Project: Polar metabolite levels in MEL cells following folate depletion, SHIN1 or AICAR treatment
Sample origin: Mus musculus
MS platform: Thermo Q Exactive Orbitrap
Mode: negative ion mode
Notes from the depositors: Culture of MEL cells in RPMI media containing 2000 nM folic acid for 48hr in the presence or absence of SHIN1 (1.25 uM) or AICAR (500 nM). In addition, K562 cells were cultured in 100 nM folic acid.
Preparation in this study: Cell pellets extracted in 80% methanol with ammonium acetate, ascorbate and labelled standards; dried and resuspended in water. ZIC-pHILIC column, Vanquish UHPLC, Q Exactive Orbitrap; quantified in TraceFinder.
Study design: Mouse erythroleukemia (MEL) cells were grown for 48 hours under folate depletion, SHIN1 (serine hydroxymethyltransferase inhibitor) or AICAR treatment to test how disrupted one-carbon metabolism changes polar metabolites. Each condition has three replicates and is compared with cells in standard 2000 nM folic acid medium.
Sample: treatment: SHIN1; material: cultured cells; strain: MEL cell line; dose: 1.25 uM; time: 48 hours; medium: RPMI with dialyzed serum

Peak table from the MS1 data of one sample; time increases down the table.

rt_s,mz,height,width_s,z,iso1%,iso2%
292,169.062,8.7e4,49,-,-,-
292,433.042,7.9e4,14,-,-,-
292,294.179,7.9e4,85,-,-,-
292,112.985,7.4e4,39,-,-,-
292,135.945,6.4e4,9,-,-,-
293,204.051,9.2e5,30,1,11,-
293,392.064,8.2e5,11,-,-,-
293,477.068,8.1e5,6,1,14,-
293,114.019,7.6e5,34,-,-,-
293,173.095,6.6e5,16,-,-,-
293,212.020,5.7e5,9,-,-,-
293,393.048,5.3e5,20,1,20,-
293,333.027,4.5e5,28,-,-,-
293,247.026,4.1e5,6,-,-,-
293,175.041,4.0e5,6,-,-,-
293,420.046,3.8e5,24,-,-,-
293,344.030,3.7e5,10,-,-,-
293,307.112,3.5e5,47,1,20,-
293,435.058,3.5e5,14,-,-,-
293,467.049,3.5e5,27,-,-,-
293,407.063,3.4e5,6,-,-,-
293,390.036,3.4e5,14,-,-,-
293,365.053,3.1e5,21,-,-,-
293,217.052,3.0e5,10,-,-,-
293,473.035,2.8e5,13,-,-,-
293,206.066,2.8e5,21,-,-,-
293,333.046,2.7e5,23,-,-,-
293,321.026,2.7e5,9,-,-,-
293,347.042,2.7e5,33,-,-,-
293,335.042,2.5e5,7,-,-,-
293,273.041,2.5e5,7,-,-,-
293,378.072,2.3e5,20,-,-,-
293,303.016,2.2e5,10,-,-,-
293,391.067,2.2e5,17,-,-,-
293,407.027,2.1e5,9,-,-,-
293,476.072,2.1e5,11,-,-,-
293,549.089,2.1e5,21,-,-,-
293,234.061,2.1e5,6,-,-,-
293,277.037,2.1e5,14,-,-,-
293,228.126,1.9e5,29,-,-,-
293,383.046,1.9e5,33,-,-,-
293,409.043,1.8e5,17,-,-,-
293,454.061,1.7e5,19,-,-,-
293,392.051,1.7e5,23,-,-,-
293,546.090,1.7e5,23,-,-,-
293,437.037,1.6e5,14,-,-,-
293,472.094,1.5e5,21,-,-,-
293,373.022,1.3e5,10,-,-,-
293,112.040,1.3e5,68,-,-,-
293,420.059,1.2e5,10,-,-,-
293,113.996,1.1e5,95,-,-,-
293,363.074,1.1e5,18,-,-,-
293,710.075,9.8e4,23,-,-,-
293,405.048,8.7e4,11,-,-,-
293,472.038,8.0e4,13,-,-,-
293,258.025,6.9e4,16,-,-,-
293,390.048,6.4e4,13,-,-,-
293,429.094,6.2e4,10,-,-,-
295,218.030,5.0e5,27,-,-,-
295,325.004,2.0e5,39,-,-,-
295,156.075,1.9e5,13,-,-,-
295,273.072,1.8e5,55,-,-,-
295,96.993,1.4e5,21,-,-,-
295,377.088,1.4e5,29,-,-,-
295,133.040,1.3e5,21,-,-,-
295,317.062,7.5e4,10,-,-,-
295,147.066,6.6e4,7,-,-,-
296,253.019,3.3e5,31,-,-,-
296,157.123,1.7e5,180,-,-,-
296,147.045,1.2e5,14,-,-,-
296,116.983,8.6e4,27,-,-,-
296,379.088,8.3e4,27,-,-,-
296,344.062,6.5e4,55,-,-,-
296,196.025,6.2e4,10,-,-,-
297,395.046,2.7e5,31,1,17,-
297,319.067,2.4e5,34,-,-,-
297,158.009,1.0e5,30,-,-,-
297,301.067,9.9e4,59,-,-,-
297,325.184,6.0e4,62,-,-,-
299,129.055,8.9e4,57,-,-,-
299,363.104,8.0e4,72,-,-,-
299,221.054,7.8e4,27,-,-,-
299,336.327,7.4e4,53,-,-,-
299,490.100,6.2e4,14,-,-,-
300,95.980,3.0e5,78,-,-,-
300,258.061,2.4e5,44,-,-,-
300,376.069,1.8e5,20,-,-,-
300,411.068,8.6e4,30,-,-,-
300,171.139,6.1e4,84,-,-,-
302,214.035,3.3e5,46,-,-,-
302,249.025,1.3e5,34,-,-,-
302,377.072,1.1e5,34,-,-,-
302,139.015,8.3e4,29,-,-,-
302,351.056,8.0e4,50,-,-,-
303,311.088,2.6e5,20,-,-,-
303,401.057,2.1e5,22,-,-,-
303,274.962,8.0e4,23,-,-,-
303,563.137,7.4e4,13,-,-,-
303,286.056,7.2e4,50,-,-,-
305,304.991,7.2e5,16,-,-,-
305,260.040,1.3e5,43,-,-,-
305,405.096,1.1e5,22,-,-,-
306,378.084,5.6e5,29,-,-,-
306,349.058,5.3e5,24,1,14,-
306,212.020,1.8e5,6,-,-,-
306,277.073,1.6e5,12,-,-,-
306,348.062,9.8e4,17,-,-,-
306,458.074,6.5e4,32,-,-,-
307,306.988,2.5e5,17,-,-,-
307,272.965,2.3e5,22,-,-,-
307,229.046,2.1e5,43,-,-,-
307,185.056,1.8e5,69,-,-,-
307,454.083,1.0e5,13,-,-,-
307,341.099,7.9e4,22,-,-,-
309,257.041,1.3e5,20,-,-,-
309,344.002,9.7e4,20,-,-,-
309,259.009,9.5e4,58,-,-,-
309,213.051,7.4e4,49,-,-,-
309,140.046,7.0e4,13,-,-,-
309,268.046,6.6e4,39,-,-,-
309,263.088,6.5e4,14,-,-,-
309,240.012,6.4e4,32,-,-,-
309,318.004,6.0e4,9,-,-,-
309,305.995,6.0e4,10,-,-,-
310,316.007,2.1e5,12,-,-,-
310,429.078,1.9e5,42,-,-,-
310,371.002,7.8e4,19,-,-,-
310,290.051,6.2e4,61,-,-,-
312,239.067,3.1e5,52,-,-,-
312,170.046,2.8e5,22,-,-,-
312,463.089,2.8e5,16,1,15,-
312,335.081,1.9e5,53,-,-,-
312,145.031,1.3e5,9,-,-,-
312,169.098,1.3e5,91,-,-,-
312,135.066,7.0e4,17,-,-,-
312,223.008,6.9e4,26,-,-,-
312,274.074,6.9e4,22,-,-,-
312,143.107,6.8e4,91,-,-,-
312,462.092,6.1e4,19,-,-,-
313,130.051,5.9e5,37,1,7,-
313,98.025,5.7e5,63,-,-,-
313,110.024,4.4e5,68,-,-,-
313,151.051,3.9e5,20,1,11,-
313,123.020,2.9e5,16,-,-,-
313,262.980,2.4e5,17,-,-,-
313,131.046,1.5e5,14,-,-,-
313,257.030,1.3e5,49,-,-,-
313,263.057,1.1e5,29,-,-,-
313,264.978,9.2e4,16,-,-,-
313,279.052,8.6e4,23,-,-,-
313,264.072,7.5e4,55,-,-,-
313,113.035,7.1e4,37,-,-,-
313,233.047,6.2e4,19,-,-,-
315,256.970,4.5e5,14,-,-,-
315,244.046,3.2e5,68,-,-,-
315,136.028,2.9e5,16,-,-,-
315,230.030,2.1e5,47,-,-,-
315,88.040,1.8e5,57,-,-,-
315,258.967,1.5e5,19,-,-,-
315,228.975,1.3e5,17,-,-,-
315,332.039,1.2e5,17,-,-,-
315,91.040,1.1e5,14,-,-,-
315,195.041,1.1e5,19,-,-,-
315,123.056,9.4e4,53,-,-,-
315,291.035,7.8e4,75,-,-,-
315,196.025,6.5e4,29,-,-,-
315,70.030,6.0e4,63,-,-,-
316,284.017,1.2e5,13,-,-,-
316,248.077,1.1e5,22,-,-,-
316,283.057,1.1e5,40,-,-,-
316,229.035,8.5e4,60,-,-,-
316,274.981,8.0e4,23,-,-,-
316,362.072,7.9e4,71,-,-,-
316,169.025,7.9e4,45,-,-,-
316,143.035,7.3e4,50,-,-,-
318,203.039,9.4e4,40,-,-,-
318,201.051,7.5e4,19,-,-,-
319,103.040,7.6e4,61,-,-,-
320,230.066,2.5e5,45,-,-,-
320,125.024,1.1e5,27,-,-,-
322,317.071,4.8e5,49,1,16,9
322,200.056,3.1e5,20,-,-,-
322,288.053,2.6e5,35,-,-,-
322,286.068,2.3e5,52,-,-,-
322,84.045,1.4e5,49,-,-,-
322,212.056,1.3e5,53,-,-,-
322,187.072,7.3e4,27,-,-,-
322,188.056,6.2e4,29,-,-,-
322,231.062,6.1e4,30,-,-,-
322,80.012,6.0e4,94,-,-,-
323,166.054,8.3e5,81,-,-,-
323,245.077,4.0e5,22,1,12,-
323,322.078,3.2e5,58,-,-,-
323,259.045,2.0e5,45,-,-,-
323,153.067,2.0e5,17,-,-,-
323,406.079,1.8e5,16,-,-,-
323,140.035,1.4e5,43,-,-,-
323,275.040,1.3e5,51,-,-,-
323,216.051,1.1e5,62,-,-,-
323,175.048,7.1e4,13,-,-,-
323,214.083,6.1e4,58,-,-,-
325,288.040,3.8e5,13,-,-,-
325,275.057,1.5e5,14,-,-,-
325,302.068,1.2e5,14,-,-,-
325,173.026,1.0e5,12,-,-,-
325,124.040,9.8e4,65,-,-,-
325,236.077,7.6e4,59,-,-,-
325,245.010,7.1e4,16,-,-,-
325,491.084,6.8e4,25,-,-,-
325,306.083,6.2e4,48,-,-,-
326,303.052,3.1e5,12,-,-,-
326,373.088,2.2e5,76,1,20,-
326,251.003,1.9e5,14,-,-,-
326,213.040,1.3e5,40,-,-,-
326,152.035,1.2e5,30,-,-,-
326,313.041,6.4e4,43,-,-,-
328,347.042,5.3e5,14,1,12,-
328,393.048,2.5e5,14,-,-,-
328,81.046,2.0e5,14,-,-,-
328,211.024,9.6e4,45,-,-,-
329,220.046,7.4e5,66,-,-,-
329,291.052,7.2e5,22,1,10,58
329,331.078,2.9e5,111,1,15,-
329,318.051,2.9e5,13,-,-,-
329,217.052,2.4e5,6,-,-,-
329,290.057,1.8e5,20,-,-,-
329,272.041,1.4e5,78,-,-,-
329,245.047,1.4e5,11,-,-,-
329,182.046,1.4e5,29,-,-,-
329,346.046,1.3e5,12,-,-,-
329,375.037,1.0e5,12,-,-,-
329,333.063,9.2e4,24,-,-,-
329,163.015,9.2e4,16,-,-,-
329,168.030,8.3e4,69,-,-,-
329,345.063,7.9e4,24,-,-,-
330,318.063,3.3e5,29,-,-,-
330,144.006,3.3e5,114,-,-,-
330,136.101,3.0e5,17,-,-,-
330,346.058,2.1e5,35,-,-,-
330,270.025,2.0e5,33,-,-,-
330,246.061,1.8e5,50,-,-,-
330,141.030,1.3e5,66,-,-,-
330,247.045,1.2e5,62,-,-,-
330,99.020,9.0e4,19,-,-,-
330,249.061,7.3e4,49,-,-,-
330,170.009,7.3e4,63,-,-,-
332,294.993,2.6e5,62,-,-,-
332,242.030,1.1e5,30,-,-,-
333,225.051,2.5e5,19,-,-,-
333,130.092,9.8e4,14,-,-,-
335,182.057,7.6e5,14,1,8,-
335,130.092,8.8e4,20,-,-,-
335,221.049,6.9e4,48,-,-,-
336,130.051,3.7e5,17,-,-,-
336,193.071,1.9e5,14,-,-,-
336,157.062,1.1e5,14,-,-,-
336,144.975,7.9e4,82,-,-,-
338,221.030,8.1e5,6,-,-,-
338,256.046,4.1e5,56,-,-,-
338,149.045,2.1e5,6,-,-,-
338,116.959,1.2e5,99,-,-,-
338,257.089,9.2e4,17,-,-,-
338,239.140,8.9e4,114,-,-,-
338,363.056,8.4e4,74,-,-,-
339,232.046,2.0e5,23,-,-,-
339,198.954,8.7e4,61,-,-,-
339,388.052,8.2e4,48,-,-,-
339,293.996,6.5e4,68,-,-,-
341,399.041,7.1e4,27,-,-,-
343,104.035,2.5e5,17,-,-,-
343,343.052,2.4e5,25,-,-,-
343,380.047,1.5e5,65,-,-,-
343,158.993,9.8e4,74,-,-,-
343,316.031,8.1e4,55,-,-,-
345,215.056,7.3e4,19,-,-,-
345,157.014,6.9e4,14,-,-,-
346,149.045,8.6e5,6,-,-,-
346,172.958,8.5e5,6,-,-,-
346,71.014,8.3e5,6,-,-,-
346,189.004,7.9e5,6,-,-,-
346,349.058,7.1e5,6,-,-,-
346,100.985,6.8e5,105,-,-,-
346,393.048,6.8e5,6,-,-,-
346,275.021,6.4e5,6,-,-,-
346,72.993,6.4e5,6,-,-,-
346,305.032,6.1e5,7,-,-,-
346,203.019,5.6e5,6,-,-,-
346,231.031,5.6e5,6,-,-,-
346,217.052,5.5e5,6,-,-,-
346,277.037,4.7e5,6,-,-,-
346,174.099,4.5e5,6,-,-,-
346,307.047,4.3e5,6,-,-,-
346,347.042,3.9e5,6,-,-,-
346,333.027,3.8e5,6,-,-,-
346,413.057,3.7e5,9,-,-,-
346,367.052,3.5e5,9,-,-,-
346,260.046,3.4e5,6,-,-,-
346,198.040,3.0e5,62,-,-,-
346,321.027,3.0e5,6,-,-,-
346,170.046,3.0e5,6,-,-,-
346,243.013,2.9e5,6,-,-,-
346,212.020,2.9e5,9,-,-,-
346,188.020,2.7e5,94,-,-,-
346,290.057,2.7e5,6,-,-,-
346,135.971,2.5e5,212,-,-,-
346,365.053,2.5e5,6,-,-,-
346,362.041,2.4e5,6,-,-,-
346,215.067,2.3e5,6,-,-,-
346,164.071,2.1e5,6,-,-,-
346,154.947,1.9e5,6,-,-,-
346,206.067,1.9e5,45,-,-,-
346,379.032,1.7e5,16,-,-,-
346,351.037,1.7e5,20,-,-,-
346,118.998,1.7e5,69,-,-,-
346,230.035,1.6e5,7,-,-,-
346,304.036,1.6e5,6,-,-,-
346,184.025,1.5e5,99,-,-,-
346,164.056,1.3e5,23,-,-,-
346,122.967,1.2e5,45,-,-,-
346,141.067,1.1e5,6,-,-,-
346,433.079,1.0e5,6,-,-,-
346,154.051,9.7e4,72,-,-,-
346,317.032,8.8e4,45,-,-,-
346,248.077,8.4e4,7,-,-,-
346,361.022,8.1e4,13,-,-,-
346,303.035,7.6e4,6,-,-,-
346,104.007,6.2e4,7,-,-,-
348,88.004,5.4e5,66,-,-,-
351,346.041,2.6e5,48,-,-,-
351,103.999,1.4e5,104,-,-,-
351,184.061,7.1e4,25,-,-,-
352,270.061,1.2e5,68,-,-,-
354,160.061,1.9e5,63,-,-,-
354,372.970,1.8e5,52,-,-,-
354,141.019,1.0e5,20,-,-,-
355,171.041,1.9e5,17,-,-,-
355,350.036,7.0e4,51,-,-,-
357,111.020,2.4e5,33,-,-,-
361,219.014,3.7e5,71,1,10,-
361,261.061,2.0e5,35,-,-,-
361,157.033,6.4e4,56,-,-,-
362,142.998,8.0e5,9,-,-,-
362,85.029,6.1e5,20,-,-,-
362,373.041,4.8e5,49,-,-,-
362,201.040,8.4e4,46,-,-,-
362,96.009,7.6e4,53,-,-,-
362,130.092,7.5e4,14,-,-,-
364,159.030,2.0e5,35,-,-,-
364,413.057,1.2e5,33,-,-,-
364,412.044,8.7e4,27,-,-,-
367,267.073,7.0e4,14,-,-,-
368,411.041,5.7e5,29,-,-,-
368,124.004,3.1e5,59,-,-,-
369,368.047,1.9e5,27,-,-,-
369,437.037,1.9e5,24,1,20,-
369,423.058,7.0e4,32,-,-,-
371,381.031,1.5e5,27,-,-,-
371,281.014,9.0e4,20,-,-,-
371,369.007,8.6e4,19,-,-,-
371,129.023,8.3e4,29,-,-,-
371,412.073,7.3e4,33,-,-,-
371,376.055,7.1e4,22,-,-,-
372,85.029,8.5e5,27,1,5,-
372,192.023,4.0e5,49,-,-,-
372,237.025,2.6e5,45,-,-,-
372,115.999,1.2e5,101,-,-,-
372,280.030,7.1e4,24,-,-,-
372,382.062,6.2e4,35,-,-,-
374,349.058,5.8e5,16,-,-,-
374,189.004,4.1e5,30,-,-,-
374,325.041,3.6e5,48,-,-,-
374,83.014,2.9e5,32,-,-,-
374,141.019,2.6e5,24,-,-,-
374,390.036,2.0e5,23,-,-,-
374,390.048,1.2e5,33,-,-,-
374,308.025,1.1e5,49,-,-,-
374,410.057,9.4e4,29,-,-,-
374,390.067,9.2e4,30,-,-,-
374,275.088,9.2e4,32,-,-,-
374,321.046,7.8e4,30,-,-,-
374,208.985,7.1e4,66,-,-,-
374,373.022,6.7e4,24,-,-,-
375,226.996,8.7e5,27,1,7,-
375,391.032,7.2e5,26,-,-,-
375,102.019,5.8e5,32,-,-,-
375,364.052,3.3e5,29,-,-,-
375,429.052,2.0e5,27,1,22,-
375,194.991,1.8e5,32,-,-,-
375,401.057,1.2e5,26,-,-,-
375,295.030,7.8e4,22,-,-,-
375,181.011,6.8e4,19,-,-,-
377,321.063,3.9e5,22,1,12,-
377,165.040,2.8e5,52,-,-,-
377,231.014,2.6e5,52,-,-,-
377,377.053,2.6e5,17,-,-,-
377,374.035,2.5e5,36,-,-,-
377,348.062,1.5e5,16,-,-,-
377,381.048,1.2e5,29,-,-,-
377,275.057,1.1e5,19,-,-,-
377,193.023,9.9e4,43,-,-,-
